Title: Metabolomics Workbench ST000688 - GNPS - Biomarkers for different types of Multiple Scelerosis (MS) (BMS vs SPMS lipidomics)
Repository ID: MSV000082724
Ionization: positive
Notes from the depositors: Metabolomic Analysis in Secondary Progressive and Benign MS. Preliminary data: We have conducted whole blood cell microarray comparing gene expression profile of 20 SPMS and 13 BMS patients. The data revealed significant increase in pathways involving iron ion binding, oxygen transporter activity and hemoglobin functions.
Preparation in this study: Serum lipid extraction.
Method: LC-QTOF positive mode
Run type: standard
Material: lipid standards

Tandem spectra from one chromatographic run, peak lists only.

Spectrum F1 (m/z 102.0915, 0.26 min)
<productMz>102.090 60.082 60.045</productMz>
<rel_int>55 27 100</rel_int>

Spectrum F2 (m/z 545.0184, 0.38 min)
<productMz>545.018 492.947 463.012 433.009 381.082 381.010 299.007 268.997 217.079 217.003 186.995 135.002</productMz>
<rel_int>51 4 28 4 7 8 100 13 7 5 8 54</rel_int>

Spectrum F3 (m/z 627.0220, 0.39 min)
<productMz>627.019 548.968 545.093 545.017 515.010 463.093 463.015 381.087 299.084 299.008 268.997 217.080 186.994 135.003</productMz>
<rel_int>67 9 18 50 8 9 47 28 10 100 17 15 11 28</rel_int>

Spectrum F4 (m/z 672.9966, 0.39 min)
<productMz>672.996 590.990 508.991 426.984 344.984 262.980</productMz>
<rel_int>45 11 58 12 100 29</rel_int>

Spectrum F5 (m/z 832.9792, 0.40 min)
<productMz>832.978 750.974 668.971 597.011 586.968 515.006 433.003 351.000 268.997 186.995</productMz>
<rel_int>100 4 24 3 6 72 46 12 58 10</rel_int>

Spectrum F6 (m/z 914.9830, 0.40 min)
<productMz>914.980 832.976 750.974 679.012 668.973 597.010 586.970 515.006 433.003 351.000 268.997 186.994</productMz>
<rel_int>100 12 18 6 10 34 5 46 56 6 43 6</rel_int>

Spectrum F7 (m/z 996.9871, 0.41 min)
<productMz>996.982 914.980 832.977 761.011 750.965 679.011 668.969 597.007 515.005 433.002 351.000 268.996 186.993</productMz>
<rel_int>100 7 16 3 3 22 10 9 60 30 5 23 3</rel_int>

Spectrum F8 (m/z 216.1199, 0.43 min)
<productMz>216.121 198.089 172.107 172.093 157.024 155.105 115.093</productMz>
<rel_int>100 27 2 6 7 2 2</rel_int>

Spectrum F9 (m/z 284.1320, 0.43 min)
<productMz>284.132 243.115 239.147 224.099 212.100 207.117 167.053 155.054 138.026 120.963 119.045 98.983</productMz>
<rel_int>100 2 2 10 4 6 8 2 2 1 1 1</rel_int>

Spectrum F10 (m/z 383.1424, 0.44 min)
<productMz>301.140</productMz>
<rel_int>100</rel_int>

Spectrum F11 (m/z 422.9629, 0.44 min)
<productMz>422.962 340.965 258.954 228.982 186.993 104.992</productMz>
<rel_int>100 8 17 4 64 26</rel_int>

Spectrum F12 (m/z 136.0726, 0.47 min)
<productMz>136.073 109.011 65.043</productMz>
<rel_int>100 12 2</rel_int>

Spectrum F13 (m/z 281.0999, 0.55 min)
<productMz>281.098 263.165 221.154 207.091 206.089 151.027 150.025 149.023 135.080 122.038 121.028 119.049 107.085 91.056</productMz>
<rel_int>12 7 5 11 7 100 73 53 27 5 5 17 12 5</rel_int>

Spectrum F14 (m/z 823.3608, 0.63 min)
<productMz>823.363 437.192 409.161</productMz>
<rel_int>28 100 35</rel_int>

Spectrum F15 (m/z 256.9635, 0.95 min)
<productMz>256.963 227.148 215.137 214.956 198.956 173.127 172.943 131.080 112.922 98.976 71.953 61.082 60.083 54.984</productMz>
<rel_int>100 7 6 17 11 30 12 14 7 35 7 7 10 3</rel_int>

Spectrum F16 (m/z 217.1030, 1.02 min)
<productMz>217.104 173.078 157.017 155.068 130.074 129.069 111.043 98.975</productMz>
<rel_int>100 4 12 2 2 5 2 23</rel_int>

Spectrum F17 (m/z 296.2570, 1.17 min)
<productMz>296.255 279.159 205.084 184.021 166.006 149.022 121.028</productMz>
<rel_int>100 12 12 3 3 76 4</rel_int>

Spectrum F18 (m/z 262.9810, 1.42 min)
<productMz>262.981 220.969 204.936 203.111 203.077 180.980 162.005 160.943 143.054 128.955 121.027 119.020 104.993 101.008</productMz>
<rel_int>100 10 6 28 5 6 5 5 15 6 5 10 49 26</rel_int>

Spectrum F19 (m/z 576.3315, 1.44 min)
<productMz>576.328 489.221 88.113 88.077</productMz>
<rel_int>100 5 68 16</rel_int>

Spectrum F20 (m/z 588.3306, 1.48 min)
<productMz>588.330 586.426 571.394 553.378 489.225 441.325 425.326 369.169 249.114 119.046 105.068 100.112 88.114 83.084</productMz>
<rel_int>100 2 2 1 14 3 5 5 1 1 3 15 1 1</rel_int>

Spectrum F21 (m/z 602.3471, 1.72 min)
<productMz>602.344 503.241 455.341 439.340 383.182 383.146 369.166 335.183 291.155 249.110 133.065 119.085 105.069 100.112</productMz>
<rel_int>100 19 1 2 2 1 2 1 1 2 1 2 2 11</rel_int>

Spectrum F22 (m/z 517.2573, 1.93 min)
<productMz>517.257 458.296 457.294 456.939 397.198 397.160 383.185 374.938 328.292 279.117 229.088 133.063 119.085 105.070</productMz>
<rel_int>100 11 2 7 3 4 5 8 3 2 3 7 43 6</rel_int>

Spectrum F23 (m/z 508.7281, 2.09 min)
<productMz>492.345 492.299 491.290 490.836 473.403 451.216 435.227 431.197 430.816 421.036 344.985 262.981 184.072 104.107</productMz>
<rel_int>58 23 19 14 14 100 9 9 9 9 12 14 72 26</rel_int>

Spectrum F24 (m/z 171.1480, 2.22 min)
<productMz>171.149 104.989 94.057 89.074 84.081 72.050 55.060</productMz>
<rel_int>100 9 3 13 6 6 12</rel_int>

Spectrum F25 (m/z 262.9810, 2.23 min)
<productMz>262.982 203.075 203.032 180.977 161.064 143.053 132.138 104.992 101.948 101.006 82.998</productMz>
<rel_int>87 15 19 27 16 32 12 100 5 27 15</rel_int>

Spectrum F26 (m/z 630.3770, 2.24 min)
<productMz>630.377 531.273 527.200 518.992 411.178 397.198 307.123 263.127 262.083 133.083 133.063 119.085 100.113</productMz>
<rel_int>100 16 5 1 2 5 1 2 2 1 1 6 5</rel_int>

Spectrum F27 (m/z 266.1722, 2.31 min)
<productMz>266.172 206.085 189.118 150.026 149.023 121.028</productMz>
<rel_int>100 5 2 33 32 4</rel_int>

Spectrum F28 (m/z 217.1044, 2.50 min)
<productMz>217.103 199.127 177.042 175.023 173.080 157.017 155.068 142.076 133.082 129.070 98.975 74.933 55.070 55.055</productMz>
<rel_int>100 2 2 2 3 13 4 2 1 1 21 4 1 1</rel_int>

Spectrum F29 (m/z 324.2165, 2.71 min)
<productMz>324.215 279.176 279.155 205.083 149.022</productMz>
<rel_int>19 7 55 25 100</rel_int>

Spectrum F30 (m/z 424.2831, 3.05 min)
<productMz>424.280 422.265 407.333 325.283 323.225 266.150 265.141 252.133 239.146 237.147 222.123 96.991 89.060 88.111</productMz>
<rel_int>100 14 8 2 5 16 2 4 11 40 5 2 2 2</rel_int>

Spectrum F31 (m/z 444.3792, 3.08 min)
<productMz>444.379 427.381 427.306 311.292 310.211 185.118 59.062</productMz>
<rel_int>100 6 6 4 3 5 79</rel_int>

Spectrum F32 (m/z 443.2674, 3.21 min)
<productMz>443.266 383.243 345.233 327.219 323.228 309.208</productMz>
<rel_int>100 14 5 39 8 95</rel_int>

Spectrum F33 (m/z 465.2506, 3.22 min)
<productMz>465.248 423.236 409.230 409.216 405.239 405.224 391.210 383.263 375.216 309.208 301.142 213.002 210.184 74.098</productMz>
<rel_int>100 12 3 3 5 24 20 4 14 3 7 9 3 3</rel_int>

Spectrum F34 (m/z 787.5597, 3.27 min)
<productMz>787.559 727.537 695.511 653.499 635.490 443.266 401.256 383.247 327.219 309.209</productMz>
<rel_int>81 34 11 9 11 100 9 7 11 24</rel_int>

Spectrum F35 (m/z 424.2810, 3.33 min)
<productMz>424.280 407.335 341.236 323.222 310.144 266.150 239.150 237.148 133.083 96.994 89.060 88.114</productMz>
<rel_int>73 52 17 22 10 18 11 100 10 19 7 5</rel_int>

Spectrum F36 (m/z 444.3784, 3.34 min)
<productMz>444.378 426.267 378.951 310.213 309.207 297.240 59.063</productMz>
<rel_int>100 6 5 19 13 6 78</rel_int>

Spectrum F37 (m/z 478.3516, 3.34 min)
<productMz>478.351 88.112 88.076</productMz>
<rel_int>22 100 23</rel_int>

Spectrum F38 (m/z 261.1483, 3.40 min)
<productMz>201.060 178.050 160.034 160.001 159.032 158.996 141.039 141.004 140.001 116.984 99.978 98.975</productMz>
<rel_int>8 4 19 11 26 13 4 23 26 8 26 100</rel_int>

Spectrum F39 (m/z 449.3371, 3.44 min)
<productMz>449.335 367.276 59.062</productMz>
<rel_int>84 7 100</rel_int>

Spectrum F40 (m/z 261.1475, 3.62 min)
<productMz>219.068 201.062 201.024 200.969 178.046 177.044 160.037 159.997 159.032 158.996 141.005 140.001 99.979 98.975</productMz>
<rel_int>7 12 10 9 7 11 21 8 27 15 24 28 32 100</rel_int>

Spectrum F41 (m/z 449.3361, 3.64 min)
<productMz>449.336 59.062</productMz>
<rel_int>65 100</rel_int>

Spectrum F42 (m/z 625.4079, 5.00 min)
<productMz>625.408 519.333 105.069</productMz>
<rel_int>100 2 19</rel_int>

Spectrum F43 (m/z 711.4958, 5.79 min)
<productMz>711.490 651.402 566.845 556.309 553.384 395.231 309.133 59.064</productMz>
<rel_int>100 2 1 1 1 1 1 4</rel_int>

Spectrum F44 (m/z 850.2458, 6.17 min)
<productMz>850.248 815.212 519.136 503.105 445.117 429.087 371.099 359.026 355.068 341.017 297.081 281.050 266.998 223.061</productMz>
<rel_int>100 16 4 6 21 18 34 3 43 10 4 9 4 4</rel_int>

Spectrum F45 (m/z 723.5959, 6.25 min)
<productMz>723.596 664.522 540.529 516.507 510.518 184.073</productMz>
<rel_int>100 31 15 2 2 9</rel_int>

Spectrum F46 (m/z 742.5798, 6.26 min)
<productMz>742.579 739.580 683.504 682.498 680.498 559.516 558.512 557.507 556.505</productMz>
<rel_int>100 2 31 6 5 10 5 4 14</rel_int>

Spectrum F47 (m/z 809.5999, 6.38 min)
<productMz>809.598 780.003 740.583 739.573 724.590 722.474 721.475 452.219 451.216 59.062</productMz>
<rel_int>100 3 3 3 9 72 10 4 6 5</rel_int>

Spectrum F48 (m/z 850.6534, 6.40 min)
<productMz>850.649 790.494 789.491 739.568 734.474 579.533</productMz>
<rel_int>69 100 6 9 5 12</rel_int>

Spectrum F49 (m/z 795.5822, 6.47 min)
<productMz>795.582 778.558 579.532</productMz>
<rel_int>9 15 100</rel_int>

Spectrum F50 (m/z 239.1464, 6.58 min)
<productMz>163.114 163.073 133.083 105.035 84.079 77.038 59.053</productMz>
<rel_int>5 100 13 36 10 20 4</rel_int>

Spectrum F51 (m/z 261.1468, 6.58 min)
<productMz>201.026 160.034 159.033 141.005 140.002 99.979 98.976</productMz>
<rel_int>13 34 39 61 27 22 100</rel_int>

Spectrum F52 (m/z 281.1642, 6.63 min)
<productMz>281.166 207.090 206.089 205.083 161.027 151.028 150.027 149.022 123.033 122.033 121.027</productMz>
<rel_int>19 26 15 9 6 93 100 56 10 10 7</rel_int>

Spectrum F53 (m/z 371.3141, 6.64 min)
<productMz>371.312 355.071 339.034 285.011 281.048 268.976 267.001 259.191 147.066 129.055 101.059 73.048 71.086 59.062</productMz>
<rel_int>85 100 5 52 15 10 50 28 14 68 13 5 17 7</rel_int>

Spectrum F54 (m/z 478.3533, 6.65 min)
<productMz>478.353 88.113 88.076</productMz>
<rel_int>21 100 24</rel_int>

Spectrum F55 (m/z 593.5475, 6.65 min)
<productMz>593.549 533.230 71.086</productMz>
<rel_int>100 10 5</rel_int>

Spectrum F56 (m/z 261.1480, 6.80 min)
<productMz>201.061 200.061 178.049 177.009 160.034 160.002 159.031 158.996 158.010 141.004 140.960 140.002 99.979 98.975</productMz>
<rel_int>10 9 12 9 19 8 21 7 9 21 13 20 22 100</rel_int>

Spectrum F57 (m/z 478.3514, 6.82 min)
<productMz>478.354 88.113 88.076</productMz>
<rel_int>24 100 29</rel_int>

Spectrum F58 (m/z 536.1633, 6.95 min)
<productMz>536.163 519.134 503.107 476.291 415.033 344.974 341.017 326.965 299.061 281.048 207.031 149.044 147.065</productMz>
<rel_int>100 34 26 4 22 4 12 11 22 85 4 4 8</rel_int>

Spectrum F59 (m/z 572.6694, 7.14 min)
<productMz>543.465 539.499 530.492 425.328 383.316 383.238 355.279 284.282 282.278 266.274 265.271 264.268 254.273 253.272</productMz>
<rel_int>16 10 7 15 57 6 13 7 9 39 100 89 7 11</rel_int>

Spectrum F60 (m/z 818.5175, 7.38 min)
<productMz>818.522 776.510 758.497 715.454</productMz>
<rel_int>26 8 100 15</rel_int>

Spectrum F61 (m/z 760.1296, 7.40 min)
<productMz>758.497 739.026 671.311 628.270 625.429 603.906 579.533 492.342 468.774 445.208 358.005 184.072</productMz>
<rel_int>15 25 22 23 4 8 100 37 5 9 5 11</rel_int>

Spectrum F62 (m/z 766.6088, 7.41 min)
<productMz>766.612 764.512 764.129 748.532 581.537 580.543 579.526 187.079 186.078 185.076 184.072</productMz>
<rel_int>100 1 1 1 6 1 2 1 7 8 16</rel_int>

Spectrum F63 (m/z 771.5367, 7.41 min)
<productMz>771.543 769.052 762.600 758.502 712.543 636.429 636.408 614.895 579.542 492.343 482.278 472.281 454.210 429.239</productMz>
<rel_int>100 2 4 2 3 5 4 3 4 15 2 9 3 16</rel_int>

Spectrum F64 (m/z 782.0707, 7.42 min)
<productMz>782.076 779.549 742.480 654.291 647.446 646.953 580.543 579.547 579.534 511.321 493.347 493.282 492.343 492.279</productMz>
<rel_int>100 2 2 2 2 7 4 2 3 3 10 2 21 2</rel_int>

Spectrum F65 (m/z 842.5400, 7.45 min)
<productMz>842.540 784.581 725.507 601.515 579.532</productMz>
<rel_int>100 56 13 7 2</rel_int>

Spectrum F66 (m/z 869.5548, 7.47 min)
<productMz>869.560 784.583 725.509 601.515</productMz>
<rel_int>100 76 14 6</rel_int>

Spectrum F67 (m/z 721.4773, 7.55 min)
<productMz>580.536 579.535</productMz>
<rel_int>100 8</rel_int>

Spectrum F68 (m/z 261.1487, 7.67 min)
<productMz>201.061 160.035 159.031 141.032 141.004 140.003 99.978 98.990 98.982 98.974 56.968</productMz>
<rel_int>11 39 87 36 100 36 34 23 22 90 23</rel_int>

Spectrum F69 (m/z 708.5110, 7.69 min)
<productMz>708.509 663.451 607.410 607.387 551.346 551.329 495.264 383.147 309.275</productMz>
<rel_int>100 66 3 29 6 21 15 5 3</rel_int>

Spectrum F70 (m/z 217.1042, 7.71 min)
<productMz>217.103 200.099 157.015 128.060 98.985 98.975</productMz>
<rel_int>100 6 14 3 3 13</rel_int>

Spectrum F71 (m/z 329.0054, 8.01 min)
<productMz>329.003 268.931 262.976 255.119 252.996 251.003 176.989 174.991 102.127 98.984 80.976</productMz>
<rel_int>68 4 4 6 37 9 26 34 5 100 6</rel_int>

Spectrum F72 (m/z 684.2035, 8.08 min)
<productMz>684.200 429.087 400.983 359.026 355.068 341.016 281.050 266.999 225.041 221.083 207.030 147.064</productMz>
<rel_int>100 29 2 4 12 16 3 2 1 5 2 1</rel_int>

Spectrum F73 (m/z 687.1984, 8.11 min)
<productMz>687.198 636.383 432.083 431.082 430.090 429.087 358.071 357.060 356.070 343.013 342.015 341.017 281.048 221.088</productMz>
<rel_int>100 3 11 10 9 7 4 3 4 7 4 4 3 3</rel_int>

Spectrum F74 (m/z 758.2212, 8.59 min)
<productMz>758.219 503.105 429.087 415.035 359.027 355.068 341.016 326.964 299.060 295.102 281.050 221.083 207.031 147.064</productMz>
<rel_int>100 14 10 6 2 6 7 1 4 1 17 4 1 2</rel_int>

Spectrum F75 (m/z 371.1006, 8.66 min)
<productMz>371.099 355.069 285.008 281.050 268.977 266.997 259.189 250.966 241.177 147.064 129.054 111.044 101.060 73.048</productMz>
<rel_int>52 100 22 15 9 64 7 12 8 11 37 10 7 18</rel_int>

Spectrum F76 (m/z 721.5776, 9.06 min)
<productMz>721.576 719.250 451.218 397.273 347.290</productMz>
<rel_int>100 1 1 13 1</rel_int>

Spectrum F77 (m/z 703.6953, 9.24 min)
<productMz>703.693 643.669 643.644 640.624 422.319 362.355 360.352 344.261 343.257</productMz>
<rel_int>100 2 2 1 1 1 1 5 7</rel_int>

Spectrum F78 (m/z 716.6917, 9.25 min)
<productMz>716.688 699.592 609.262 356.980 59.072 59.062</productMz>
<rel_int>100 40 13 5 4 26</rel_int>

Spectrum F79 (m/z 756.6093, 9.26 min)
<productMz>756.603 696.582 397.290 355.250 337.239</productMz>
<rel_int>100 39 2 9 20</rel_int>

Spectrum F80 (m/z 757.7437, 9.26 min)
<productMz>757.740 697.587 696.581 398.297 397.294 356.254 355.251 338.243 337.240 100.112</productMz>
<rel_int>44 100 9 5 5 13 13 25 32 15</rel_int>

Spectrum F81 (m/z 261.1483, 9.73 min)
<productMz>242.985 201.062 200.055 177.044 160.038 159.032 158.994 141.003 140.980 140.960 140.001 133.104 99.979 98.975</productMz>
<rel_int>6 45 17 8 16 23 6 20 8 8 27 6 36 100</rel_int>

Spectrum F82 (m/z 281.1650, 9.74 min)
<productMz>281.165 207.090 206.087 151.027 150.026 149.022 123.033</productMz>
<rel_int>9 13 6 100 79 63 4</rel_int>

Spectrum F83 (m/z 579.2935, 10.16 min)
<productMz>579.295 301.140 253.251</productMz>
<rel_int>6 100 7</rel_int>

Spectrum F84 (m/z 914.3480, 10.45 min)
<productMz>613.888 612.883 611.878 610.871 609.865 608.858</productMz>
<rel_int>17 42 78 100 92 8</rel_int>

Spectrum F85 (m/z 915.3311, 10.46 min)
<productMz>915.330 613.890 612.884 611.879 610.872 609.865</productMz>
<rel_int>100 12 29 47 45 5</rel_int>

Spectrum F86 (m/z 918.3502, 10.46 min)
<productMz>918.349 614.896 613.891 612.885</productMz>
<rel_int>100 20 98 19</rel_int>

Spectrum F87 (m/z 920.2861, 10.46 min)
<productMz>920.292 616.899 615.898 614.895 613.889 612.884</productMz>
<rel_int>100 1 17 16 7 1</rel_int>

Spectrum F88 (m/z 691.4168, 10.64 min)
<productMz>691.415 413.265 301.139</productMz>
<rel_int>19 100 29</rel_int>

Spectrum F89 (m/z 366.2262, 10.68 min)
<productMz>88.113 88.076</productMz>
<rel_int>100 17</rel_int>

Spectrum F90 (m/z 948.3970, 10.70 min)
<productMz>948.393 930.912 888.596 870.670 843.751 645.939 644.940 643.937 613.887 612.880 611.883 611.867</productMz>
<rel_int>100 2 1 2 3 8 27 19 2 11 7 1</rel_int>

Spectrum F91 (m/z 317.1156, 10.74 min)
<productMz>317.113 292.986 287.134 274.974 258.985 257.246 257.086 257.007 256.963 198.860 196.973 98.974 88.110 80.949</productMz>
<rel_int>100 3 3 7 6 6 6 4 56 3 3 4 3 6</rel_int>
